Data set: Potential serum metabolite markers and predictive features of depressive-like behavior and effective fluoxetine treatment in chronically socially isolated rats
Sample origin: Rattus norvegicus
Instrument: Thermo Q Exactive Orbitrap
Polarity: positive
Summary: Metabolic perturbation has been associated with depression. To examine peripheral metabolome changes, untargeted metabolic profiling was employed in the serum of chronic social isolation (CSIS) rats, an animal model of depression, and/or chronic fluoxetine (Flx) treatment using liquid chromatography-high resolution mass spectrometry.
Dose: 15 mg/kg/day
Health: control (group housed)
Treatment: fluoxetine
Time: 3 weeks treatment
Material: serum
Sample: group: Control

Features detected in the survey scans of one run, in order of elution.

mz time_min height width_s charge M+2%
90.0548 5.81 3.9e5 34 - -
533.3242 5.81 3.3e5 20 1 -
310.1281 5.81 3.0e5 24 1 -
148.0714 5.81 1.9e5 13 - -
162.0910 5.81 1.2e5 20 - -
412.3410 5.81 1.1e5 13 - -
131.0449 5.81 1.0e5 13 - -
516.2975 5.81 9.8e4 17 - -
85.0271 5.81 7.6e4 13 - -
253.1538 5.81 4.5e4 13 - -
85.0256 5.81 4.0e4 24 - -
445.2870 5.81 3.7e4 20 - -
141.0656 5.81 2.6e4 33 - -
132.0806 5.81 2.1e4 20 - -
136.0214 5.81 2.0e4 56 - -
338.1654 5.86 1.1e6 20 1 -
350.1200 5.86 3.4e5 20 1 -
208.0965 5.86 2.3e5 20 - -
337.1618 5.86 9.4e4 20 - -
249.1340 5.86 5.1e4 20 - -
384.3098 5.86 3.5e4 17 - -
303.1756 5.86 2.8e4 33 - -
92.0367 5.86 2.5e4 129 - -
175.0862 5.86 2.1e4 20 - -
120.0806 5.92 7.9e5 33 - -
396.3099 5.92 7.6e5 13 1 -
127.0500 5.92 4.4e5 17 - -
422.3253 5.92 2.8e5 17 - -
394.2943 5.92 2.4e5 17 1 -
83.0685 5.92 1.7e5 20 - -
83.0513 5.92 1.3e5 37 - -
350.2317 5.92 9.9e4 17 - -
135.0914 5.92 4.4e4 40 - -
209.1282 5.92 3.7e4 13 - -
103.0540 5.92 3.5e4 37 - -
168.1379 5.92 3.5e4 50 - -
196.1329 5.92 2.2e4 53 - -
147.0915 5.97 4.6e5 13 - -
386.3255 5.97 4.3e5 17 - -
181.0791 5.97 2.1e5 13 - -
63.2740 5.97 1.6e5 13 - -
514.2823 5.97 7.8e4 13 - -
270.2054 5.97 6.1e4 30 - -
171.0914 5.97 4.9e4 13 - -
165.0467 5.97 4.6e4 17 - -
106.0524 5.97 4.3e4 110 - -
238.0746 5.97 3.4e4 27 - -
61.0415 5.97 3.3e4 30 - -
73.0275 5.97 3.2e4 17 - -
159.1238 5.97 2.3e4 27 - -
190.0495 6.03 1.5e6 20 1 -
368.2786 6.03 7.1e5 17 1 -
139.0500 6.03 2.4e5 17 - -
118.1224 6.03 2.4e5 20 - -
163.0499 6.03 1.4e5 13 - -
154.1223 6.03 1.1e5 20 - -
146.1172 6.03 6.7e4 23 - -
83.0107 6.03 2.0e4 33 - -
219.1739 6.09 1.5e6 13 1 -
219.0971 6.09 1.0e6 20 1 -
130.0497 6.09 2.4e5 20 - -
308.2212 6.09 1.8e5 13 - -
185.0706 6.09 1.5e5 20 - -
184.0601 6.09 1.4e5 20 - -
283.1605 6.09 3.5e4 43 - -
105.0444 6.09 2.1e4 23 - -
61.0271 6.09 2.1e4 27 - -
276.1434 6.14 1.4e6 17 1 -
113.1071 6.14 1.0e6 17 1 -
174.1122 6.14 8.1e5 23 1 -
316.1358 6.14 7.8e5 17 1 -
84.0572 6.14 7.3e5 37 - -
128.1067 6.14 6.5e5 23 1 -
258.1329 6.14 3.3e5 17 1 -
358.2940 6.14 2.8e5 13 - -
230.1382 6.14 2.5e5 20 - -
274.1101 6.14 1.4e5 13 - -
73.5372 6.14 1.2e5 23 - -
156.0652 6.14 1.0e5 13 - -
248.1486 6.14 9.9e4 27 - -
323.1524 6.14 5.5e4 17 - -
228.1589 6.14 5.2e4 23 - -
202.0706 6.14 5.0e4 23 - -
244.1903 6.14 4.5e4 27 - -
595.2855 6.14 4.1e4 13 - -
242.0827 6.14 4.1e4 20 - -
61.0282 6.14 3.4e4 30 - -
134.1205 6.14 3.3e4 30 - -
222.1484 6.14 3.3e4 27 - -
214.1434 6.14 3.1e4 30 - -
60.0809 6.14 2.7e4 30 - -
130.1225 6.14 2.7e4 17 - -
80.0367 6.14 2.1e4 63 - -
83.0576 6.20 7.5e5 40 - -
342.2627 6.20 5.0e5 13 1 -
303.0701 6.20 4.6e5 17 - -
365.1906 6.20 1.9e5 13 - -
325.0520 6.20 1.7e5 17 - -
294.1403 6.20 1.6e5 23 - -
320.1517 6.20 1.1e5 13 - -
